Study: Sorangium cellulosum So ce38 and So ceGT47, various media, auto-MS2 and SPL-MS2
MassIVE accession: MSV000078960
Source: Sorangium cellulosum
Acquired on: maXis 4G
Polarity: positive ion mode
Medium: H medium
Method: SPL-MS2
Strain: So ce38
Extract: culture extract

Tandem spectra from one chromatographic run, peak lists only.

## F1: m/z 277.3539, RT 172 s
208.1427;10
213.1235;100
213.1619;6
214.1281;18
254.1497;16
255.1530;8

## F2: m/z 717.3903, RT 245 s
198.1230;3
213.1598;3
226.1191;27
227.1207;3
280.1287;9
310.2109;3
340.1617;14
341.1462;9
342.1693;3
358.1695;4
374.1434;3
390.1759;7
391.1648;3
408.1874;7
418.1740;4
419.1541;4
438.2744;3
460.2179;5
488.2136;16
489.2184;4
504.2462;4
505.2391;100
506.2433;26
552.3123;3
604.3076;4

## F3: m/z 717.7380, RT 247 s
198.1249;6
226.1186;31
280.1291;5
312.1680;4
340.1598;11
341.1478;7
341.1622;9
359.1985;4
377.2477;14
377.7480;4
390.1761;5
391.1580;4
408.1866;10
413.7394;5
416.2137;4
437.7465;6
438.2451;8
452.2404;5
454.2154;4
460.2135;4
471.7320;4
488.2119;9
490.2607;4
505.2391;100
505.5854;4
506.2416;31
507.2430;6
534.2663;4
538.2830;4
553.7578;4
568.7975;12
569.3024;7
583.2812;4
592.3088;4
613.2892;6
656.3923;4

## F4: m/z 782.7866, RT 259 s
226.1206;16
227.1764;24
228.1821;5
288.1610;4
305.6828;5
326.2430;24
327.2479;7
328.2274;4
336.1647;8
341.1451;8
350.2206;4
358.1727;100
359.1756;17
394.7022;5
400.2302;7
405.7578;20
406.2585;9
406.7576;5
425.3140;10
426.3159;4
457.2394;17
458.2419;5
497.2195;4
497.5899;5
562.3068;4
564.8115;4
576.8054;6
582.2933;5
584.6194;4
591.3069;5
598.2788;4
654.3310;4
657.3009;5
670.4149;10
671.4097;6
687.8615;4

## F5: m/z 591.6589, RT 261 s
185.1291;5
217.1326;4
242.1130;7
245.1283;4
260.1244;100
261.1274;10
262.1270;2
287.1748;2
302.1500;2
332.1954;5
405.7596;5
406.2575;4
407.1921;21
408.1933;6
429.2472;2

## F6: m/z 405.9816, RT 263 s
159.1136;7
171.1151;7
187.1075;12
209.1295;3
213.1237;100
214.1275;15
226.1181;3
226.1545;5
240.1345;11
241.1381;3
242.1869;11
243.1911;4
254.1491;11
254.1854;2
258.1440;9
294.1806;3
300.1941;6
311.2084;6
312.1714;2
312.2125;2
339.2027;4
341.2178;11
342.2214;3
349.7148;2
367.2351;3
381.2108;2
397.2561;3
403.8854;3

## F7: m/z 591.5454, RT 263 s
155.0845;4
157.1366;4
185.1292;6
213.1245;7
217.1307;5
242.1117;9
245.1271;5
260.1242;100
261.1288;13
262.1261;3
271.0572;3
276.1300;3
302.1515;3
332.1961;7
333.1980;4
345.1590;4
389.1849;3
407.1922;20
408.1978;4
409.2000;4
558.8000;7
559.2983;5
559.8041;4
565.6256;4

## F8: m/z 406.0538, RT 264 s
159.1146;7
171.1142;10
187.1100;10
213.1240;100
214.1276;21
215.1338;5
225.1279;5
226.1548;8
240.1359;10
242.1871;23
249.1611;8
252.1804;5
254.1517;12
258.1436;8
295.1650;6
311.2059;12
312.2127;6
316.6987;6
323.2023;4
336.6957;5
341.2185;12

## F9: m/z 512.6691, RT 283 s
185.1287;4
195.1573;3
199.1814;32
200.1819;3
215.1391;10
227.1761;75
228.1792;12
253.2272;5
280.2036;2
284.1981;11
286.1755;3
298.2129;100
299.2143;15
311.1422;3
326.2415;3
369.2853;8
370.2917;3
388.2675;3
397.2829;6
400.7271;2
408.2097;3
436.9097;4
441.2994;2
443.2816;2
449.7268;3
476.2609;3
494.2752;3
496.7721;3
502.2702;2
504.7614;4

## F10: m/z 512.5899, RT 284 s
185.1288;3
199.1810;34
200.1839;7
201.1872;3
213.1242;2
215.1399;6
216.1414;3
227.1757;73
228.1782;16
229.1543;3
239.1778;3
253.1900;2
283.1462;3
284.1980;6
286.1750;3
298.2126;100
299.2162;18
300.2194;2
369.2852;15
370.2838;4
397.2811;12
409.2433;2
430.4808;2
489.2640;2
496.2789;2
510.7820;2

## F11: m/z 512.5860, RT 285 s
185.1275;5
199.1813;30
200.1828;4
213.1259;2
213.1587;2
215.1400;6
217.1960;3
227.1757;92
228.1786;18
229.1558;2
283.1470;2
284.1975;4
284.2756;3
298.1608;4
298.2129;100
299.2155;18
300.2212;4
311.1430;2
313.6911;3
326.2018;3
334.2747;3
369.2881;10
376.2131;2
396.2259;3
397.2809;7
398.2834;6
399.2328;3
408.2010;3
417.2449;3
426.2508;3
426.7556;2
441.7216;2
455.2277;3
460.2455;2
466.7413;2
490.7800;3

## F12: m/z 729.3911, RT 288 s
197.1290;6
205.0977;6
213.1582;11
226.1590;6
256.1291;9
258.1448;5
274.1085;5
276.1358;5
326.2415;7
327.2038;13
355.1946;30
356.2035;7
426.2334;17
426.2703;31
454.2674;18
455.2692;7
497.3069;9
518.2903;7
525.3007;24
526.3022;5
554.3491;8
630.3223;13
729.3931;100

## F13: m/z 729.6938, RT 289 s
199.1098;29
205.0941;26
256.1288;50
276.1374;23
327.2003;42
355.1971;77
356.2028;40
382.2037;25
413.7344;24
426.2342;75
426.2691;95
427.2435;37
430.7438;26
432.2217;25
437.7581;24
442.7677;28
454.2664;100
455.2684;38
484.7499;31
498.3094;30
506.2820;32
511.2531;32
525.3008;70
540.3298;25
558.2919;28
565.3016;24
565.9360;24
586.7928;25
591.7652;24
603.3528;29
630.3265;63
631.3290;40
632.3240;25
661.3590;25
683.3380;24
706.3572;27

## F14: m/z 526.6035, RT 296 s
191.1181;31
199.1076;30
201.0876;20
219.1132;13
227.1030;100
228.1063;12
233.1646;7
240.1316;7
242.1869;19
249.1242;19
277.1185;31
347.1919;49
357.1740;6
358.7043;10
363.6935;7
364.1996;6
371.2298;7
372.6999;19
373.2010;21
374.1708;60
375.1739;15
381.7046;11
389.2553;7
408.2186;8
408.7156;6
416.9041;15
417.2232;81
417.7245;46
418.2254;17
459.2601;16
460.2713;10
461.2711;6
487.2531;28
488.2563;8
518.2947;13
519.2983;8

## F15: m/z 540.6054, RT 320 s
185.1652;20
186.1687;3
199.1448;8
199.1803;15
200.1851;4
207.0894;3
213.1603;100
214.1643;9
215.1387;10
216.1452;3
227.1761;68
228.1786;6
229.1559;27
230.1588;3
267.2096;5
281.2228;5
312.2274;85
313.2323;16
314.2320;3
326.2446;39
327.2477;11
328.2511;4
340.2250;3
386.2143;3
387.7441;3
397.3156;11
398.3174;3
414.2094;3
419.7480;4
425.3106;8
426.3137;3
451.7491;3
475.3031;3
529.3057;6
529.8038;4

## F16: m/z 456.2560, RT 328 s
185.1666;9
199.1813;64
200.1860;7
212.9573;7
227.1408;7
227.1755;100
228.1781;10
229.1537;17
231.1692;10
245.1865;5
334.1609;6
340.2586;6

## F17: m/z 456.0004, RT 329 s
199.1815;69
200.1842;11
213.1596;7
227.1758;100
228.1784;23
229.1554;34
230.1587;5
231.1709;11
295.2380;3
340.2595;10
369.2236;4

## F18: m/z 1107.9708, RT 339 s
163.0604;5
177.0397;8
193.1597;5
203.1798;5
205.1595;5
259.0836;6
273.0603;5
285.2194;5
295.1007;16
321.0819;8
339.0930;8
381.2383;5
381.3132;7
409.3465;8
421.3446;71
422.3494;16
423.3583;7
439.3561;100
440.3593;36
441.3634;11
457.3669;47
458.3681;14
459.3725;5
473.2505;5
508.9268;8
509.2586;7
553.3890;9
571.3976;11
597.3773;10
615.3892;12
695.5464;5
752.8558;7
753.1036;6
753.3558;5
879.4371;5
1004.1436;7

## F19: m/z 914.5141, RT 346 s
256.1291;17
327.2015;11
328.2151;8
355.1964;29
356.1990;6
398.2418;8
426.2339;22
440.2503;8
441.2928;8
501.5510;14
501.8857;12
502.2175;15
502.5469;7
507.2565;20
508.2597;6
525.2979;6
534.2744;6
539.3149;18
591.2809;6
593.4996;6
596.3349;7
610.3535;6
627.4080;6
630.3232;100
631.3260;20
632.3315;9
638.3831;24
639.3908;6
709.4232;17
710.4249;12
729.3932;8
730.4018;7
752.8139;10
795.5043;6
810.0623;7
914.5145;31

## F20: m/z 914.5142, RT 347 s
256.1286;5
273.1541;5
276.1345;6
327.2018;11
328.2039;5
355.1948;23
426.2343;29
427.2366;7
443.9103;5
465.2709;5
482.2982;6
501.5536;7
501.8849;7
502.2143;14
502.5468;7
524.9676;5
525.3068;9
539.3150;19
610.3525;8
630.3224;100
631.3251;32
632.3322;5
638.3820;39
639.3935;19
640.3956;6
640.9989;5
643.6129;5
678.3511;6
694.1500;5
709.4221;25
710.4250;9
729.3944;13
730.3926;6
753.8196;5
813.4174;5
914.5159;33

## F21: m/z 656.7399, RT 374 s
176.1071;8
187.1452;12
197.1306;7
213.1254;7
215.1400;38
221.1284;48
222.1316;7
231.1130;100
232.1160;12
243.1340;76
244.1373;14
249.1232;70
250.1270;17
277.1184;73
278.1216;17
295.1284;38
296.1327;11
317.2045;7
344.1954;85
345.2006;22
362.2077;37
390.2047;11
408.2122;32
463.2534;25
464.2589;7
473.2378;8
491.2475;35
492.2542;15
506.2173;7
507.2259;12
507.5580;7
508.2267;7
509.2578;8
550.8220;8
586.3404;9
638.3141;7

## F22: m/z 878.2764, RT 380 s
293.0968;41
294.1057;5
311.1087;17
312.1164;5
317.0791;39
318.0786;7
335.0883;98
336.0887;15
337.0862;10
374.0981;47
375.0999;6
376.0958;5
392.1090;100
393.1104;24
394.1078;12
395.1077;5
423.1187;5
479.1380;17
480.1461;5
487.1724;6
497.1501;14
605.1697;7
641.1940;6
648.1739;5
649.1862;6
650.1725;5
658.3373;6
666.1887;50
667.1887;14
668.1905;5
684.1993;85
685.2004;34
686.1967;18
702.2125;17
703.2134;9
878.2729;7

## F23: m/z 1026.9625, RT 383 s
227.1744;4
256.1291;4
298.2130;23
299.2171;4
327.2018;4
328.2032;4
355.1974;20
356.2019;5
369.2852;6
397.2798;15
398.2861;5
408.2176;4
426.2329;20
427.2361;5
454.2709;5
468.2763;4
494.3289;4
525.3042;4
539.3146;4
553.3639;3
612.3120;4
630.3231;100
631.3261;42
632.3295;11
638.3832;7
652.4050;14
653.3982;4
703.3732;4
723.4797;4
729.3956;6
751.4670;15
752.4710;10
800.4313;4
822.5092;11
823.5113;7
1009.5989;4

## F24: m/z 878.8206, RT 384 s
293.0980;39
294.1003;8
311.1094;14
317.0775;42
319.0718;6
335.0882;57
336.0906;12
337.0834;8
346.1061;9
374.0990;67
375.1018;13
392.1085;89
393.1123;20
394.1082;12
461.1287;9
479.1391;17
497.1510;15
497.3304;8
560.0452;7
560.2934;12
560.5463;6
579.9737;8
580.3100;8
605.1680;10
648.1752;6
666.1889;41
667.1911;18
668.1863;9
684.2001;100
685.2023;38
686.1989;16
687.2041;7
702.2078;13
711.8522;8
746.7273;9
869.4627;7

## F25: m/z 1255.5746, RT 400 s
163.0599;8
257.1017;11
271.0610;9
271.1172;14
273.0960;8
275.1152;9
293.1243;16
295.1028;8
305.0824;9
309.1170;25
321.1543;100
321.1888;21
322.1580;10
323.1011;8
323.1333;45
324.1375;20
405.3505;9
423.3594;39
424.3640;12
425.3689;9
441.3733;23
442.3760;12
455.1735;8
481.2300;11
481.2617;12
483.2050;30
484.2079;9
581.3864;8
599.3886;16
604.3015;13
604.6354;11
604.9726;13
646.1786;8
655.3564;8
1123.5446;8
1124.5449;13

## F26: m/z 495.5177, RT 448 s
145.0885;5
153.1285;18
161.0830;6
165.0553;5
167.0680;6
171.1384;100
172.1408;19
181.0867;7
183.0711;4
189.1482;11
195.0652;11
197.0814;5
209.0809;24
213.0745;7
239.0895;14
253.1064;17
257.1017;26
271.1184;29
272.1228;5
275.1205;5
281.1732;5
282.1782;5
289.1284;11

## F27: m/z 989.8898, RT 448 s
161.0816;6
171.1382;100
172.1423;7
189.1486;42
190.1534;5
193.0863;4
209.0824;4
210.0832;3
213.0772;5
239.0911;20
245.1032;7
253.1068;38
254.1096;7
257.1014;34
258.1058;5
271.1177;73
272.1209;10
273.1252;4
275.1128;8
281.1739;27
282.1774;4
287.1836;4
289.1277;17
293.1213;7
307.1383;36
308.1381;5
317.1961;3
321.1544;8
331.2102;4
332.2122;4
335.2048;13
349.2208;45
350.2249;11
381.1501;5
417.1763;5
453.1983;4

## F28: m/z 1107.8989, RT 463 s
161.0786;10
161.1181;7
171.1391;7
189.0773;6
217.1066;6
239.0912;18
245.1024;6
253.1078;22
257.1015;19
271.1176;49
272.1211;9
275.1172;9
289.1270;22
293.1242;24
307.1368;30
321.1542;100
321.1891;23
322.1575;11
399.1648;7
431.1890;17
448.7291;7
449.2300;5
453.1951;8
467.2123;15
481.2625;8
573.2961;6
600.1731;9
642.3304;6
787.3910;8
828.7913;7
860.4584;7
898.6434;10
899.1526;9
930.5005;15
957.5093;9
1093.5251;9

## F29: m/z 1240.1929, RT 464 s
161.0807;4
161.1172;6
239.0931;4
243.0863;6
245.1013;4
253.1068;17
257.1015;11
261.0964;4
271.1176;46
272.1207;8
275.1118;8
285.1344;4
289.1284;15
290.1316;4
293.1222;8
303.1435;5
307.1382;35
307.1738;4
321.1542;100
321.1902;37
322.1567;18
322.1939;6
403.1593;4
413.1783;4
431.1899;13
439.1799;26
440.1820;6
449.2003;4
453.1936;5
467.2105;13
468.2127;6
481.2281;11
481.2619;7
599.2540;4
627.2852;4
1107.5459;8

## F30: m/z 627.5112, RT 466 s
239.0892;5
243.0888;7
245.0988;9
253.1071;17
257.1020;6
258.1017;6
271.1177;27
272.1196;7
289.1285;10
293.2162;6
307.1405;24
307.1725;6
321.1537;100
321.1898;27
322.1566;18
322.1949;10
323.1922;6
381.1488;5
399.1632;9
413.1828;7
413.2164;5
431.1911;24
439.1798;31
440.1872;9
449.2001;8
453.1999;5
463.2083;6
467.2132;26
467.2500;6
468.2162;10
481.2281;9
481.2606;14
482.2362;6
482.2691;5
599.2520;21
609.2756;5

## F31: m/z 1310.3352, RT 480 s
171.1384;23
189.1490;20
190.1518;5
209.0793;5
239.0920;20
245.1026;5
253.1076;42
254.1100;7
257.1023;24
271.1178;100
272.1214;12
275.1113;6
281.1738;20
289.1273;22
293.1222;21
307.1384;77
308.1422;12
321.1536;27
322.1568;7
335.2056;43
336.2086;8
349.2219;50
350.2257;11
381.1547;11
399.1645;14
417.1740;20
431.1901;24
435.1856;5
449.2013;6
453.1960;54
454.1989;14
467.2111;19
468.2138;7
495.2795;20
577.2512;9
655.3493;6

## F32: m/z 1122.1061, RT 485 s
161.0815;6
171.1379;27
189.1494;16
217.1063;6
231.0858;5
239.0918;28
245.1030;8
253.1065;24
257.1018;26
258.1045;7
271.1175;85
272.1203;11
275.1126;14
281.1747;10
285.1327;5
289.1279;33
290.1328;5
293.1229;22
299.1846;6
303.1425;6
307.1384;46
308.1418;6
321.1539;100
322.1574;16
335.2052;29
336.2098;7
349.2205;13
381.1550;6
385.1485;5
399.1648;6
417.1736;8
431.1905;15
435.1871;5
453.1951;24
454.1982;10
467.2137;10

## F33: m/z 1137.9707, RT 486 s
161.0802;21
171.1376;25
177.0758;9
189.1496;19
239.0917;15
245.1040;9
253.1060;66
254.1096;8
255.0880;8
257.1009;23
271.1176;77
273.0953;7
275.1143;15
281.1736;16
287.1130;8
289.1277;39
293.1224;12
303.1428;9
307.1379;58
308.1400;15
309.1131;11
321.1537;100
322.1587;12
323.1327;78
324.1374;17
335.2057;13
336.2149;7
349.2210;34
350.2242;12
399.1624;12
431.1879;9
449.2003;11
453.1967;11
467.2123;13
469.1905;14
483.2052;13

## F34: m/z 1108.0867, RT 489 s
161.0806;5
161.1175;5
239.0914;4
245.1017;5
253.1070;17
253.1440;3
254.1104;3
257.1017;6
271.1179;49
272.1209;7
285.1332;3
289.1281;14
290.1315;3
303.1437;5
307.1383;23
307.1735;2
308.1410;4
321.1545;100
321.1906;29
322.1577;14
322.1940;5
323.1589;3
399.1642;4
413.1796;3
417.1743;2
431.1902;9
449.1998;2
467.2116;7
481.2273;3
481.2625;3

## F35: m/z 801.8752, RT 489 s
161.0808;9
161.1171;10
171.1369;30
177.0741;7
209.0806;7
213.0795;6
221.0811;6
231.0870;9
239.0923;29
253.1073;38
257.1019;19
258.1039;7
271.1180;58
272.1218;8
281.1747;6
285.1331;8
289.1276;19
293.1188;13
303.1440;13
307.1391;37
308.1412;12
321.1543;100
321.1911;30
322.1560;26
323.1592;5
381.1529;10
399.1648;8
413.1838;7
417.1748;6
418.1760;6
431.1893;18
449.2011;6
467.2099;8
481.2386;8
481.2591;11
627.2727;9

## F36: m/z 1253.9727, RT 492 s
161.0815;4
161.1172;4
171.1391;4
239.0910;7
243.0857;6
245.1012;7
253.1070;10
257.1011;16
271.1184;34
272.1208;7
275.1137;9
285.1316;4
289.1277;14
293.1227;13
307.1382;21
308.1421;5
321.1539;100
321.1901;14
322.1564;14
323.1589;5
349.2207;11
385.1499;5
403.1594;7
413.1768;6
417.1750;11
425.1649;6
431.1880;8
435.1857;5
439.1799;13
453.1962;15
454.1971;6
467.2118;10
481.2262;5
481.2663;6
495.2782;5
613.2700;5

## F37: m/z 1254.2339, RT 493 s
171.1385;5
243.0856;4
253.1061;11
253.1421;4
257.1016;14
271.1178;31
272.1187;6
275.1125;11
285.1330;5
289.1274;8
290.1305;5
293.1222;14
303.1429;7
303.1781;4
307.1382;19
321.1540;100
321.1902;23
322.1570;16
322.1938;5
349.2208;8
403.1598;5
417.1725;4
425.1629;6
431.1903;7
435.1863;5
439.1782;11
453.1946;18
467.2109;5
481.2261;8
481.2625;10
961.4836;6
1107.5465;6
1121.5581;27
1122.5675;10
1123.5636;6
1151.5679;8

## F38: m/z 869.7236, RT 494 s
210.0876;17
258.1235;23
316.1457;10
364.1249;7
396.1652;8
416.1902;9
436.1827;8
454.1945;13
456.2067;11
474.2227;11
537.2296;6
545.2573;8
555.2432;8
576.2429;13
577.2401;6
594.2541;33
595.2560;11
612.2637;24
613.2654;11
626.2802;7
660.3018;8
666.3041;6
683.2993;20
722.3118;8
731.3387;62
732.3413;26
780.3361;8
799.3593;8
825.3959;7
833.3615;24
834.3589;9
835.3622;7
842.3938;6
851.3732;100
852.3742;29
853.3719;14

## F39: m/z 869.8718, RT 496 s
210.0878;10
258.1246;12
262.1245;6
315.1422;9
396.1681;13
401.1464;8
454.1917;7
456.2092;7
474.2213;15
520.2078;6
545.2576;10
555.2429;7
576.2449;15
594.2533;24
595.2552;10
608.2693;8
612.2635;14
613.2677;13
639.2486;8
660.2985;8
665.2938;10
719.3194;7
722.3058;7
723.3065;8
731.3398;38
732.3429;26
798.3386;8
833.3611;20
834.3583;10
851.3711;100
852.3729;47
853.3797;13
854.3707;7

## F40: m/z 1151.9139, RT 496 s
161.0808;5
171.1382;40
177.0741;5
189.1485;20
253.1066;9
255.0862;5
269.0995;4
271.1173;34
272.1197;5
273.0965;5
281.1748;8
285.1311;4
287.1126;4
289.1275;11
303.1455;6
305.1227;4
307.1372;11
321.1537;100
322.1570;21
323.1335;80
323.1606;6
324.1368;11
337.1487;19
349.2202;30
350.2243;11
413.1799;5
415.1579;4
433.1679;4
481.2266;4
483.2060;23
484.2075;4
593.2390;4
643.2736;4
851.3680;5
869.3812;6
870.3844;4
